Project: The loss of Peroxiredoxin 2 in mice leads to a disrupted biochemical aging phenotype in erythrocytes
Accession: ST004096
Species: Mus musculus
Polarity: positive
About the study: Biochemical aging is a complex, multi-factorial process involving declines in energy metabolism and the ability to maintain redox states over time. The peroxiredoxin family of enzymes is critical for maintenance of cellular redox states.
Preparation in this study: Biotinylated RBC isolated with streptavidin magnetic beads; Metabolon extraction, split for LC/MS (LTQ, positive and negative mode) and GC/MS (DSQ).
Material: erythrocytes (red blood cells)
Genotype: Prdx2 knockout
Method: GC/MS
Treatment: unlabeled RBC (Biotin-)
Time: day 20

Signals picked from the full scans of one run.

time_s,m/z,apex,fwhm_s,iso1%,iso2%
326,248.1,7.6e5,1,29,17
326,225.1,7.3e5,1,22,13
326,72.2,5.0e5,2,-,-
326,77.0,4.1e5,2,-,-
326,151.1,3.7e5,1,9,17
328,126.2,5.6e5,2,11,15
328,58.1,3.4e5,2,-,-
334,73.0,5.6e6,1,9,-
334,221.1,3.3e6,1,24,15
334,225.1,1.7e6,1,22,12
334,147.1,1.1e6,2,20,9
334,248.1,9.8e5,1,24,16
334,207.1,8.1e5,2,25,30
334,77.0,5.6e5,2,-,-
334,72.1,5.3e5,1,-,-
334,224.2,3.7e5,1,-,-
334,100.2,3.2e5,1,9,-
338,198.1,1.1e6,1,12,3
338,72.4,1.0e6,2,-,-
339,73.0,5.4e6,2,8,-
339,147.1,2.6e6,1,15,9
339,151.1,6.5e5,1,-,-
339,192.1,6.0e5,1,21,11
339,103.1,5.8e5,1,10,8
339,174.1,5.7e5,1,17,12
339,77.0,4.3e5,2,-,-
339,146.1,3.4e5,2,-,-
339,281.1,3.3e5,2,25,19
344,144.2,3.3e5,1,17,-
345,72.3,3.3e5,2,-,-
348,211.1,9.1e5,1,-,-
350,174.2,2.1e6,1,16,6
350,73.1,1.9e6,1,11,-
358,146.0,5.1e5,2,-,-
359,147.1,2.9e6,2,19,12
359,189.2,1.6e6,2,16,12
359,73.1,1.4e6,2,-,-
359,171.2,5.6e5,2,20,30
359,146.2,5.1e5,2,-,-
359,75.0,4.3e5,3,-,-
359,74.1,4.3e5,2,-,-
368,100.1,7.4e5,2,10,-
369,170.2,4.1e5,2,20,-
372,296.9,3.6e6,1,-,-
372,210.1,9.9e5,2,-,-
372,121.0,5.8e5,2,17,-
372,267.1,4.9e5,1,-,-
372,167.0,4.1e5,2,19,14
372,299.0,1.1e8,1,23,12
372,73.0,4.1e7,1,8,6
372,314.1,1.3e7,1,23,10
372,133.0,7.7e6,1,15,26
372,283.1,6.3e6,1,25,15
372,211.0,6.1e6,1,15,8
372,297.6,6.0e6,1,-,-
372,207.1,4.6e6,2,-,-
372,193.1,4.3e6,1,21,20
372,147.1,4.0e6,2,-,-
372,191.1,3.9e6,1,-,-
372,72.0,3.5e6,1,-,-
372,91.1,3.4e6,1,-,-
372,225.1,2.6e6,1,20,-
372,92.1,2.4e6,1,14,1
372,131.1,1.9e6,1,-,-
372,313.0,1.5e6,1,-,-
372,115.0,1.5e6,1,-,-
372,59.1,1.4e6,2,-,-
372,205.1,1.4e6,2,-,-
372,189.1,1.3e6,1,-,-
372,209.1,1.3e6,1,-,-
372,77.0,1.2e6,2,-,-
372,192.1,1.2e6,1,-,-
372,208.1,1.2e6,1,-,-
372,206.3,1.2e6,1,-,-
372,119.0,1.1e6,1,-,-
372,181.0,1.1e6,1,13,-
372,132.1,9.7e5,1,-,-
372,162.1,9.7e5,1,-,-
372,117.0,9.2e5,1,16,-
372,71.1,9.1e5,1,-,-
372,227.1,8.9e5,1,16,-
372,221.1,8.8e5,1,-,-
372,148.1,8.4e5,2,-,-
372,137.0,8.4e5,1,12,10
372,103.0,8.2e5,2,-,-
372,294.8,8.1e5,2,-,-
372,120.9,7.7e5,2,13,-
372,105.0,7.5e5,2,-,-
372,293.9,6.8e5,2,-,-
372,190.1,6.4e5,1,-,-
372,269.1,6.2e5,1,28,13
372,151.0,6.0e5,1,-,-
372,312.0,6.0e5,1,-,-
372,179.0,5.9e5,1,-,-
372,149.1,5.1e5,2,-,-
372,165.0,4.7e5,1,-,-
372,177.0,4.5e5,1,-,-
372,183.0,4.4e5,1,17,12
372,293.1,4.4e5,1,-,-
372,146.1,4.2e5,1,-,-
372,281.5,4.1e5,2,-,-
372,61.1,4.0e5,1,11,-
372,58.1,4.0e5,2,-,-
372,253.0,3.9e5,1,26,-
372,57.0,3.9e5,2,-,-
372,180.2,3.7e5,1,-,-
372,163.1,3.4e5,1,-,-
372,145.3,3.4e5,2,-,-
372,55.1,3.3e5,1,-,-
372,116.1,3.2e5,2,-,-
372,282.1,4.9e5,2,-,-
373,127.2,4.6e5,1,-,-
374,70.1,5.2e5,2,-,-
374,170.2,4.8e5,1,22,4
380,189.2,3.4e5,1,-,-
386,142.1,3.8e6,1,16,4
386,73.0,2.0e6,3,12,-
386,72.1,3.3e5,4,-,-
387,224.1,6.1e5,1,11,-
388,112.1,1.3e6,1,9,-
388,56.1,5.7e5,1,-,-
388,98.2,4.4e5,1,-,-
390,174.2,1.2e6,1,16,9
393,73.1,1.1e6,2,12,-
393,282.2,4.7e5,1,25,-
393,147.1,7.8e5,2,18,-
406,73.0,2.9e6,2,11,10
406,207.1,1.9e6,2,-,-
406,209.1,3.3e5,1,-,-
406,295.1,3.2e5,2,30,-
406,72.4,3.3e5,1,-,-
407,208.1,4.1e5,2,-,-
415,73.0,5.4e6,1,11,16
415,204.2,5.0e6,1,23,9
415,218.2,3.3e6,1,19,8
415,147.1,1.3e6,2,15,12
415,188.1,6.8e5,1,-,-
415,100.1,6.0e5,1,-,-
415,203.4,5.3e5,2,-,-
415,217.2,4.5e5,1,-,-
415,133.1,3.6e5,1,18,14
415,278.1,3.2e5,1,-,-
415,113.1,4.2e5,1,-,-
415,241.1,3.5e6,1,22,8
415,256.2,8.0e5,1,29,9
415,255.1,3.8e5,1,-,-
415,240.2,3.4e5,1,-,-
422,72.1,3.6e5,1,-,-
423,71.9,3.5e5,2,-,-
426,112.1,8.5e5,1,9,-
426,96.1,3.8e5,1,15,15
427,218.2,1.1e6,1,-,-
427,117.1,7.0e5,2,-,-
427,147.1,6.4e5,4,-,-
427,72.2,3.5e5,2,-,-
427,73.0,2.3e6,1,-,-
427,219.2,6.9e5,1,23,21
427,86.2,3.5e5,2,8,-
445,126.2,1.5e6,1,6,-
447,73.1,7.3e5,2,-,-
447,248.3,4.7e5,1,18,16
447,174.1,4.1e5,1,14,8
448,248.1,4.4e5,2,20,17
465,72.1,4.1e5,1,-,-
465,71.1,3.4e5,1,-,-
469,147.0,1.5e6,2,16,10
469,151.1,4.2e5,1,13,4
469,147.1,1.1e6,3,-,-
470,91.1,3.4e6,1,-,-
470,92.1,3.1e6,1,9,1
470,190.2,9.1e5,1,23,-
470,57.2,4.4e5,1,-,-
470,73.0,1.6e6,1,9,-
470,281.1,7.1e5,1,-,-
470,77.1,3.2e5,2,-,-
473,73.0,2.5e6,1,10,15
473,147.1,1.3e6,1,-,-
473,148.1,3.3e5,1,-,-
485,196.2,7.7e6,1,16,4
485,73.0,3.6e6,1,13,-
485,195.3,6.3e5,2,-,-
485,77.1,4.9e5,1,11,-
485,194.9,3.6e5,3,-,-
485,270.2,3.4e5,1,26,26
485,194.3,3.3e5,1,-,-
488,73.0,7.3e6,1,11,13
488,232.1,6.2e6,1,21,9
488,147.1,1.6e6,1,-,-
488,218.1,1.6e6,1,17,6
488,100.1,1.2e6,1,13,6
488,72.0,5.5e5,2,-,-
488,202.1,5.4e5,1,-,-
488,188.3,4.4e5,1,-,-
488,230.6,4.0e5,1,-,-
488,148.1,3.6e5,1,-,-
488,231.3,6.1e5,1,-,-
488,133.1,3.4e5,1,16,-
489,156.1,8.3e6,1,12,3
489,72.6,2.9e6,2,-,-
489,230.2,6.7e5,3,24,-
